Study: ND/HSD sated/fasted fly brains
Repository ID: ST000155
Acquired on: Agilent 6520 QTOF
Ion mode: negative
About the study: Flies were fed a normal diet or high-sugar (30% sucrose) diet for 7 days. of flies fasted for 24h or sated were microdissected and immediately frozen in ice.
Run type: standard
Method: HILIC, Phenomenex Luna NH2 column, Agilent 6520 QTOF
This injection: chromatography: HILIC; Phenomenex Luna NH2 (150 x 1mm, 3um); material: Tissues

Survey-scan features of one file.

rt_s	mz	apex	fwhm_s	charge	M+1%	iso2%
111	318.148	5.6e2	13	-	-	-
111	424.095	4.7e2	6	-	-	-
111	284.266	4.6e2	9	-	-	-
112	192.903	9.8e2	16	-	-	-
112	116.963	9.3e2	29	-	-	-
112	366.886	8.9e2	16	-	-	-
112	423.093	8.7e2	10	-	-	-
112	293.889	6.7e2	14	-	-	-
112	336.897	5.7e2	25	-	-	-
112	258.923	5.7e2	7	-	-	-
112	174.058	5.6e2	21	-	-	-
112	334.143	4.8e2	10	-	-	-
113	621.317	1.1e3	29	-	-	-
113	271.085	6.6e2	23	-	-	-
113	138.942	5.9e2	8	-	-	-
113	168.962	5.5e2	7	-	-	-
113	129.091	4.6e2	21	-	-	-
114	268.901	7.6e2	11	-	-	-
114	623.314	5.9e2	23	-	-	-
114	626.548	5.2e2	22	-	-	-
115	652.612	4.8e2	12	-	-	-
116	294.893	6.3e2	6	-	-	-
116	212.911	6.1e2	11	-	-	-
117	605.999	4.8e2	23	-	-	-
117	311.897	4.7e2	8	-	-	-
118	261.055	7.9e2	13	-	-	-
118	374.298	5.2e2	18	-	-	-
118	274.051	4.6e2	7	-	-	-
119	602.529	7.8e2	27	-	-	-
121	702.440	5.0e2	24	-	-	-
122	573.496	1.1e3	27	-	-	-
122	372.300	8.6e2	18	-	-	-
122	951.571	5.3e2	16	-	-	-
122	357.340	4.9e2	8	-	-	-
123	168.963	6.8e2	8	-	-	-
123	114.926	6.7e2	28	-	-	-
124	595.542	1.1e3	32	-	-	-
124	591.581	1.0e3	31	-	-	-
124	199.169	8.6e2	48	-	-	-
124	655.421	4.9e2	12	-	-	-
124	420.286	4.8e2	13	-	-	-
125	372.304	8.8e2	17	-	-	-
125	243.178	5.0e2	21	-	-	-
126	574.498	5.1e2	21	-	-	-
127	143.108	1.0e3	12	-	-	-
127	412.341	1.0e3	19	-	-	-
127	352.322	7.9e2	30	-	-	-
128	177.040	5.2e2	13	-	-	-
128	630.555	4.7e2	6	-	-	-
129	364.357	7.7e2	23	-	-	-
129	348.325	6.4e2	14	-	-	-
129	256.234	6.0e2	7	-	-	-
129	592.589	5.4e2	16	-	-	-
129	405.304	5.3e2	8	-	-	-
130	334.311	1.2e3	24	-	-	-
130	368.327	9.2e2	22	-	-	-
130	398.335	7.8e2	23	1	39	-
130	652.607	5.5e2	17	-	-	-
131	564.555	1.1e3	21	-	-	-
131	309.298	8.4e2	20	-	-	-
131	794.007	6.1e2	24	-	-	-
131	362.288	6.0e2	25	-	-	-
131	536.524	5.3e2	28	-	-	-
132	116.962	8.6e2	10	-	-	-
132	388.812	4.9e2	9	-	-	-
132	1003.927	4.8e2	16	-	-	-
132	310.310	4.6e2	9	-	-	-
133	335.313	5.3e2	8	-	-	-
134	428.347	1.1e3	11	-	-	-
134	572.495	6.0e2	15	-	-	-
138	152.931	1.2e3	33	-	-	-
138	223.132	5.3e2	22	-	-	-
139	223.135	5.2e2	6	-	-	-
140	256.231	6.3e2	14	-	-	-
142	285.094	4.6e2	9	-	-	-
143	212.074	8.0e2	11	-	-	-
144	227.201	7.4e2	69	-	-	-
145	253.020	1.1e3	12	-	-	-
145	368.323	1.1e3	6	-	-	-
145	350.305	9.3e2	12	-	-	-
145	214.913	6.9e2	18	-	-	-
145	408.824	6.7e2	11	-	-	-
145	458.254	5.3e2	8	-	-	-
146	709.944	5.1e2	8	-	-	-
147	123.011	1.1e3	13	-	-	-
147	274.880	1.1e3	13	-	-	-
147	312.987	1.1e3	9	-	-	-
147	115.075	1.0e3	21	-	-	-
147	192.904	9.4e2	10	-	-	-
147	412.824	9.4e2	11	-	-	-
147	194.939	8.9e2	32	-	-	-
147	177.041	7.6e2	15	-	-	-
147	896.018	7.3e2	20	-	-	-
147	249.028	7.1e2	18	-	-	-
147	392.843	6.5e2	9	-	-	-
147	794.009	6.0e2	10	-	-	-
147	348.853	5.8e2	8	-	-	-
147	1005.990	5.4e2	11	-	-	-
147	452.810	5.0e2	9	-	-	-
148	430.833	7.9e2	8	-	-	-
